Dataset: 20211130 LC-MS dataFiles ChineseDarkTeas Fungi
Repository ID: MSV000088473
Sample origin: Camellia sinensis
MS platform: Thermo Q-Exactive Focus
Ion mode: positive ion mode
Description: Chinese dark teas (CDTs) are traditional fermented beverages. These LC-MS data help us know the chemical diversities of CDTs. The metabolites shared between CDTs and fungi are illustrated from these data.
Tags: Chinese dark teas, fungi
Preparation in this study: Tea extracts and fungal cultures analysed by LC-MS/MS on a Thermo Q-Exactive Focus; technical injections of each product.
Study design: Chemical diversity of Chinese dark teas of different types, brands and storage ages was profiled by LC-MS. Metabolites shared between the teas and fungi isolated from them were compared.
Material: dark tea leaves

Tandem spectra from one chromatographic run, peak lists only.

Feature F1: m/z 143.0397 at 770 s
56.9652 31
61.0074 5
70.0128 30
78.9971 6
79.0181 100
88.0234 34
97.0078 14
100.1121 5
114.1153 17
120.0239 29

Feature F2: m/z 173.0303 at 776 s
80.9927 5
97.0077 7
99.0034 31
104.0087 8
108.9879 3
122.0195 86
126.9983 3
132.0037 23
150.0144 100
173.0301 5

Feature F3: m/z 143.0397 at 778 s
56.9652 31
61.0074 6
70.0127 35
78.9973 5
79.0180 100
85.0763 4
88.0233 33
97.0078 13
114.1154 14
120.0238 28

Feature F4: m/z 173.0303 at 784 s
80.9928 6
97.0079 6
99.0035 32
104.0086 7
122.0195 76
126.9984 4
132.0037 22
150.0144 100
150.0618 18
173.0306 4

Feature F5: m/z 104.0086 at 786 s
58.0657 8
60.9580 100
72.0091 9
81.0145 26
90.0196 27
97.0078 26

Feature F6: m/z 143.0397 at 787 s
56.9652 28
61.0075 6
70.0128 30
79.0180 100
85.0763 4
88.0233 31
97.0078 13
100.1122 5
114.1154 14
120.0238 26

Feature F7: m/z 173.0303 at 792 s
78.9972 3
80.9928 6
97.0078 7
99.0035 30
104.0086 6
122.0195 83
126.9984 3
132.0038 27
150.0144 100
173.0301 3

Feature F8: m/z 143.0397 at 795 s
56.9652 30
61.0074 6
70.0128 35
78.9972 5
79.0181 100
85.0762 4
88.0234 31
97.0078 11
114.1153 12
120.0238 24

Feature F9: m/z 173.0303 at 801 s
60.9869 3
78.9968 3
80.9929 13
99.0034 31
104.0087 14
122.0195 77
132.0040 31
150.0144 100

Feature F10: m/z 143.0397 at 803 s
56.9652 28
61.0075 6
70.0128 31
78.9972 4
79.0181 100
85.0762 4
88.0233 31
97.0078 9
114.1154 11
120.0238 22

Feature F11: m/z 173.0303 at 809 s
80.9928 6
97.0078 6
99.0034 31
100.1123 2
104.0086 7
122.0194 80
126.9984 3
132.0037 23
150.0144 100
173.0301 5

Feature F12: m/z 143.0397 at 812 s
56.9652 30
61.0075 5
70.0128 31
78.9972 4
79.0181 100
88.0234 34
97.0078 10
100.1124 3
114.1154 11
120.0238 23

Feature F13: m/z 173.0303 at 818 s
78.9972 2
80.9927 5
97.0079 6
99.0035 30
104.0089 6
122.0195 78
126.9984 4
132.0037 23
150.0144 100
173.0306 4

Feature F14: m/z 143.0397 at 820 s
56.9652 27
61.0075 5
70.0128 30
78.9974 4
79.0181 100
88.0233 34
97.0078 8
100.1122 4
114.1153 10
120.0238 21

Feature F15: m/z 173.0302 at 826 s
78.9971 2
80.9928 5
97.0079 7
99.0034 27
104.0089 6
122.0194 72
126.9984 3
132.0038 21
150.0144 100
173.0305 4

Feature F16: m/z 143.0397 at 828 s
56.9652 30
61.0075 6
70.0128 30
78.9972 4
79.0181 100
88.0233 35
97.0079 9
100.1123 4
114.1154 11
120.0238 22

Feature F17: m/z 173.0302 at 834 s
80.9926 5
97.0078 6
99.0035 27
104.0087 6
122.0195 76
126.9985 3
132.0037 24
145.0354 2
150.0144 100
173.0310 5

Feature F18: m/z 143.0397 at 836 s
56.9652 29
61.0075 5
70.0128 34
78.9974 4
79.0180 100
88.0233 32
97.0078 8
100.1124 3
114.1154 11
120.0238 20

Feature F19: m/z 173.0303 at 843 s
80.9928 7
97.0078 7
99.0035 28
104.0087 9
122.0194 80
126.9983 4
132.0038 21
145.0352 3
150.0144 100
173.0306 4

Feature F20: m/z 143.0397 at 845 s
56.9652 28
61.0074 5
70.0128 29
78.9974 4
79.0181 100
88.0233 31
97.0078 8
100.1123 3
114.1154 9
120.0238 19

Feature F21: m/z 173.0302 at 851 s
78.9973 3
80.9928 6
97.0078 5
99.0034 30
100.1124 2
104.0086 7
122.0195 71
132.0039 24
150.0144 100
173.0306 4

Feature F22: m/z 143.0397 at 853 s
56.9652 28
61.0075 6
70.0128 30
78.9973 3
79.0181 100
88.0233 35
97.0078 9
100.1122 4
114.1154 9
120.0238 17

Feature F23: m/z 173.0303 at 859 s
78.9972 2
80.9927 6
97.0079 5
99.0034 28
104.0087 8
122.0194 77
126.9980 4
132.0037 22
150.0144 100
173.0306 5

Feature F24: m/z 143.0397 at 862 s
56.9652 28
61.0074 5
70.0127 29
78.9973 3
79.0180 100
88.0233 35
97.0079 9
100.1121 3
114.1153 10
120.0238 19

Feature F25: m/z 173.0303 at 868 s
78.9972 3
80.9927 6
97.0077 7
99.0034 29
104.0087 7
122.0194 83
126.9978 4
132.0037 24
150.0144 100
173.0303 5

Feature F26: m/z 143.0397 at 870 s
56.9652 27
61.0074 5
70.0128 32
78.9972 3
79.0181 100
88.0233 31
97.0078 7
100.1125 3
114.1154 8
120.0238 19

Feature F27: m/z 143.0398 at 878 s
56.9652 29
61.0074 6
70.0128 34
78.9973 3
79.0181 100
88.0234 32
97.0079 8
100.1123 3
114.1154 9
120.0239 17

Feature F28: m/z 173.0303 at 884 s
80.9927 6
97.0079 6
99.0035 30
104.0087 7
122.0195 82
126.9984 4
132.0038 25
150.0145 100
173.0310 4

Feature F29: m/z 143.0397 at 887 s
56.9652 30
61.0074 5
70.0128 31
78.9976 3
79.0180 100
88.0233 30
97.0078 7
100.1122 3
114.1153 7
120.0238 14

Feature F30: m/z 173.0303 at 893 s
78.9972 2
80.9927 4
97.0078 6
99.0035 27
104.0087 8
122.0195 71
126.9984 4
132.0037 22
150.0144 100
173.0304 5

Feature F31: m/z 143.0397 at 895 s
56.9652 34
61.0075 5
70.0128 36
79.0181 100
85.0761 3
88.0234 33
97.0078 8
100.1123 3
114.1154 9
120.0238 19

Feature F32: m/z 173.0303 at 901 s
80.9928 5
97.0078 5
99.0035 29
104.0086 6
122.0195 75
126.9984 3
132.0037 22
145.0356 2
150.0144 100
173.0303 5

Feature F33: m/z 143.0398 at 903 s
56.9652 26
61.0075 6
70.0128 32
79.0181 100
85.0760 3
88.0234 30
97.0078 6
100.1123 2
114.1154 8
120.0238 13

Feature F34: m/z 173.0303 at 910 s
80.9927 5
97.0078 5
99.0035 31
100.1122 3
104.0086 6
122.0195 74
126.9985 3
132.0038 20
150.0144 100
173.0306 6

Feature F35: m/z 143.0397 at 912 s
56.9652 28
61.0075 6
70.0128 34
79.0180 100
85.0763 2
88.0233 22
97.0078 5
100.1122 3
114.1154 8
120.0238 10

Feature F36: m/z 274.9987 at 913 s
82.9451 26
84.9598 34
119.0731 21
164.0270 11
165.0661 55
210.9512 33
228.9609 7
251.7677 6
257.9966 10
274.9988 100

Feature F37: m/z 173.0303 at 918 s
80.9929 13
98.9977 2
99.0035 17
104.0088 14
122.0195 66
126.9987 2
132.0036 23
150.0144 100

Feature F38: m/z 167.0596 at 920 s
56.9653 7
84.9599 100
102.9705 16
120.9814 3
125.9867 3
143.9969 4

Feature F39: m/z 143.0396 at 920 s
56.9652 39
61.0074 8
70.0128 39
79.0181 100
88.0234 34
97.0077 2
100.1121 2
114.1154 9
120.0242 11

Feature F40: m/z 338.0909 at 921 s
84.9599 5
116.8967 4
182.9982 6
310.0954 29
338.0920 100

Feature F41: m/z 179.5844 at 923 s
56.9652 12
57.0705 7
100.0245 9
118.0351 25
119.0862 3
125.0238 3
136.0456 17
141.0516 3
159.0712 21
168.0764 100

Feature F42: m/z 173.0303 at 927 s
80.9931 9
97.9326 2
99.0035 21
104.0088 12
122.0195 65
126.9633 3
132.0035 27
150.0145 100

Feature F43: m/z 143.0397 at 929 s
56.9652 28
61.0075 6
70.0128 38
79.0181 100
88.0234 24
97.0078 3
100.1122 3
102.0341 2
114.1154 6
120.0238 7

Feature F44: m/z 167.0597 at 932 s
56.9652 7
84.9599 100
102.9705 14
120.9811 4
125.9867 4
143.9972 3

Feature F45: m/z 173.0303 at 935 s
80.9929 11
97.0077 3
99.0036 24
100.1118 4
104.0088 16
122.0194 71
124.0097 3
132.0039 35
136.8856 3
150.0144 100

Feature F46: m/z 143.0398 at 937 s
56.9652 30
61.0075 7
70.0128 40
79.0181 100
85.0761 2
88.0234 22
97.0079 3
100.1122 3
114.1154 6
120.0238 5

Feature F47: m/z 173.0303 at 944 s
60.9869 3
78.9975 3
80.9930 6
88.0140 3
99.0035 26
104.0089 11
122.0195 66
132.0040 32
145.0346 3
150.0144 100

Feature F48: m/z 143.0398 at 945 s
56.9653 31
61.0075 6
70.0128 39
79.0181 100
88.0234 23
100.1123 3
102.0340 3
114.1154 4
120.0238 4

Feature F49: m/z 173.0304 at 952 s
80.9928 5
97.0080 7
99.0035 31
104.0087 7
122.0195 76
126.9984 5
132.0038 25
145.0354 4
150.0145 100
173.0308 9

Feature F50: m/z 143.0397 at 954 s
56.9652 30
61.0075 6
70.0128 41
79.0181 100
88.0233 20
100.1123 3
102.0340 3
114.1154 4
120.0238 3

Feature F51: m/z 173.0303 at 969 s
78.9973 4
80.9929 6
99.0034 18
104.0090 7
122.0193 63
126.9980 4
132.0035 23
147.0417 4
150.0143 100
173.0301 6

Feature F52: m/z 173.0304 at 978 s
99.0034 28
100.1122 6
104.0087 18
122.0195 82
132.0036 32
150.0145 100

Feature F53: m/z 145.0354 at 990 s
62.9295 7
78.9971 5
81.0145 9
97.0079 17
99.0033 6
100.1123 10
104.0088 6
121.9664 13
122.0195 100
145.0353 8

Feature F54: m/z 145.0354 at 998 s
62.9294 19
78.9973 12
80.9931 5
81.0147 6
90.0197 5
99.0035 5
100.1122 8
104.0085 4
121.9663 31
122.0195 100

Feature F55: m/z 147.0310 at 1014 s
64.9275 8
78.9972 3
97.0080 8
99.0037 6
106.0046 2
122.0193 3
123.9646 13
124.0152 100
142.0257 16
147.0313 14

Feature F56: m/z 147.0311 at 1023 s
64.9276 9
97.0079 7
99.0037 5
100.9990 3
119.0856 5
122.0193 3
123.9646 19
124.0152 100
142.0258 17
147.0313 15

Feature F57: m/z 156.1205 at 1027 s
59.0316 20
62.9898 3
75.0265 4
77.0417 30
87.0629 7
93.0369 4
100.9013 3
105.0732 100
133.1046 29
134.8782 3

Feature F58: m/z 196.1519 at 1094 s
61.0109 28
62.9901 7
73.0471 28
79.0214 7
81.0701 20
91.0576 100
105.0731 12
107.0525 13
173.1360 90
196.1520 16

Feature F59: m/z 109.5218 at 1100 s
51.9796 4
64.9466 5
65.9925 6
71.9402 4
74.9978 9
77.9990 26
84.0029 5
87.0043 100
90.9478 5
96.0098 5

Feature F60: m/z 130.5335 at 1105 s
68.9935 4
72.9373 3
77.9990 31
87.0043 100
90.9477 3
96.0096 5
113.9640 34

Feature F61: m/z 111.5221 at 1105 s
57.9353 6
67.9903 21
79.9970 5
88.0045 85
89.0022 57
91.0057 23
97.0097 32
98.0074 43
100.0112 100

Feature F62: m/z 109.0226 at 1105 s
67.0545 6
77.0012 36
86.0066 100
88.9523 5
102.0535 4

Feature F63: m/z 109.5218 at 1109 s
65.9925 9
68.9936 5
74.9979 25
77.9989 28
86.0066 5
87.0042 100
89.0085 7
90.9479 4
96.0095 5
98.0137 15

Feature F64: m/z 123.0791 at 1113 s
55.0548 3
67.0546 14
81.0701 27
82.0528 100
123.0805 99

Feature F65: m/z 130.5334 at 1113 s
68.9936 3
72.9371 4
77.9989 30
87.0042 100
90.9479 3
96.0096 6
108.9583 2
113.9639 38

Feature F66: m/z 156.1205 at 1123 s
59.0316 18
74.9462 3
75.0262 5
77.0419 33
87.0627 7
105.0733 100
115.0943 6
133.1045 32
141.8318 4

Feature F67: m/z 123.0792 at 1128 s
81.0701 5
82.0528 100
123.0810 30

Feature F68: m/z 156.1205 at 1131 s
59.0317 18
75.0260 3
77.0420 26
87.0628 6
93.0370 6
105.0733 100
109.1508 3
115.0942 5
128.0895 4
133.1049 29

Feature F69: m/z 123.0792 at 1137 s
81.0702 3
82.0528 100
123.0801 18

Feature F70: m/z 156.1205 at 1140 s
59.0315 9
62.9901 6
77.0419 42
87.0625 7
93.0369 13
98.0477 6
105.0733 100
128.0893 13
133.1046 27
139.0743 5

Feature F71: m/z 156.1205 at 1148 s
59.0316 8
77.0419 35
87.0624 7
93.0369 12
98.0477 4
105.0733 100
115.0941 5
128.0893 12
133.1045 30
156.1210 4

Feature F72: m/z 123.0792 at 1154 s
82.0528 100
123.0802 12

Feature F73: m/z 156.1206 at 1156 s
59.0315 8
62.9901 4
77.0419 35
87.0625 6
93.0368 10
105.0733 100
115.0942 7
128.0893 11
133.1046 27
156.1213 4

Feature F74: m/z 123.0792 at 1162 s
82.0528 100
123.0799 11

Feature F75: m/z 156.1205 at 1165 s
59.0316 14
77.0419 27
87.0628 5
93.0369 5
98.0478 5
105.0733 100
110.0714 2
115.0937 5
133.1047 28
139.0745 4

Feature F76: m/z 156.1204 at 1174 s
59.0316 14
75.0261 6
77.0419 30
87.0627 13
93.0367 4
105.0733 100
115.0944 4
121.0688 3
133.1044 27
154.0312 3

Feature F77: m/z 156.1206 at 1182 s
51.9739 3
59.0316 13
75.0264 6
77.0419 36
87.0626 10
93.0369 3
99.0497 2
105.0733 100
128.0896 3
133.1043 26

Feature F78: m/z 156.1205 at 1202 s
59.0315 7
77.0419 40
87.0629 8
98.0478 9
105.0733 100
115.0942 6
125.8540 4
133.1047 41
139.0744 10

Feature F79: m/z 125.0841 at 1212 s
56.0498 14
70.0652 42
83.0604 43
84.0445 53
84.0639 34
97.0760 22
125.0831 100

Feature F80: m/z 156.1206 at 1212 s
59.0316 25
75.0266 6
77.0419 20
93.0370 7
98.0475 38
105.0732 100
110.0716 5
119.0545 4
133.1040 33
139.0743 46

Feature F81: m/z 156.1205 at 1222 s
59.0316 19
64.8857 3
75.0262 5
77.0419 29
87.0623 5
93.0371 6
105.0733 100
133.1043 23

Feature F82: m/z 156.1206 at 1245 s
59.0316 11
65.9638 5
69.0449 5
77.0420 36
81.9330 5
87.0626 7
98.0479 7
105.0732 100
133.1044 26
139.0745 8

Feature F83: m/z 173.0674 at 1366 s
82.0139 74
99.0034 19
100.0245 100
100.1124 11
104.0087 15
118.0350 25
122.0194 54
123.0407 16
132.0036 23
150.0144 58

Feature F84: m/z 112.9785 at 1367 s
71.9521 14
80.9955 4
88.9383 2
90.0010 100
99.0063 38

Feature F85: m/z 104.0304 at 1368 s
60.9581 100
72.0093 24
81.0145 60
90.0198 8

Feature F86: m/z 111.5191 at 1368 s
67.9902 20
70.9916 6
76.9953 9
78.9990 7
79.9968 5
88.0045 100
89.0021 92
97.0098 30
98.0076 31
100.0115 21

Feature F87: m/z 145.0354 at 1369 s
60.9869 9
62.9294 38
78.9973 10
80.9927 6
81.0145 7
97.0077 4
103.9557 7
104.0089 10
121.9664 88
122.0195 100

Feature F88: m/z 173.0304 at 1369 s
60.9869 5
78.9971 4
80.9929 13
97.0078 4
99.0035 25
104.0089 18
122.0195 70
132.0037 30
150.0144 100
173.0304 4

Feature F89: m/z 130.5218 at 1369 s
67.9352 7
68.9936 4
72.9372 4
77.9990 27
85.0071 19
87.0043 100
90.9479 3
96.0096 6
113.9640 31
126.9723 9

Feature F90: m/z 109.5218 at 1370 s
65.9927 9
68.9938 3
71.9405 4
72.9375 3
74.9978 30
77.9989 24
84.0031 3
87.0042 100
96.0097 7
98.0137 3

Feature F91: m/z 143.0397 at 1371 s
56.9652 29
61.0075 6
70.0128 44
79.0181 100
88.0233 18
120.0238 3

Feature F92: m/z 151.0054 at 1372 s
68.9525 48
68.9824 39
82.0140 33
86.9928 50
87.0043 39
100.0246 51
105.0037 29
110.0089 22
128.0194 100
146.0300 21

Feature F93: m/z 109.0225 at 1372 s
70.9421 4
74.9977 3
77.0013 37
86.0066 100
88.9526 7
95.0119 9

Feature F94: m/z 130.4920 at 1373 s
68.9935 4
72.9373 3
77.9989 34
85.0071 5
87.0042 100
90.9478 4
108.9585 2
110.0203 3
113.9639 30

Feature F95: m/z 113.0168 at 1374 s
61.9283 4
64.8904 2
70.0654 3
71.9404 14
71.9522 18
80.9955 10
89.9511 3
90.0009 100
96.0810 5
99.0062 52

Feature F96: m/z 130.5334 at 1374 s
68.9936 4
72.9372 3
77.9989 36
85.0070 4
87.0042 100
90.9479 3
96.0095 5
113.9639 35

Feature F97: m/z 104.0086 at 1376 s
60.0813 6
60.9581 100
61.0398 3
62.9295 4
72.0094 15
78.9976 5
81.0146 57
90.0199 20
97.0079 22
99.0037 6

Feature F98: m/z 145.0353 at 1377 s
60.9868 8
62.9294 12
78.9973 11
80.9927 6
97.0079 8
99.0035 5
104.0088 8
121.9664 27
122.0195 100
145.0356 3

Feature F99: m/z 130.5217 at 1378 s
68.9935 3
72.9372 4
77.9989 32
85.0069 3
87.0042 100
90.9478 3
96.0095 5
113.9639 34

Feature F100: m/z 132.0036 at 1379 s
78.9991 8
88.0043 100
89.0021 48
97.0099 38
98.0074 16
99.0035 17
100.0139 8
115.9644 38
117.9595 18
122.0194 37
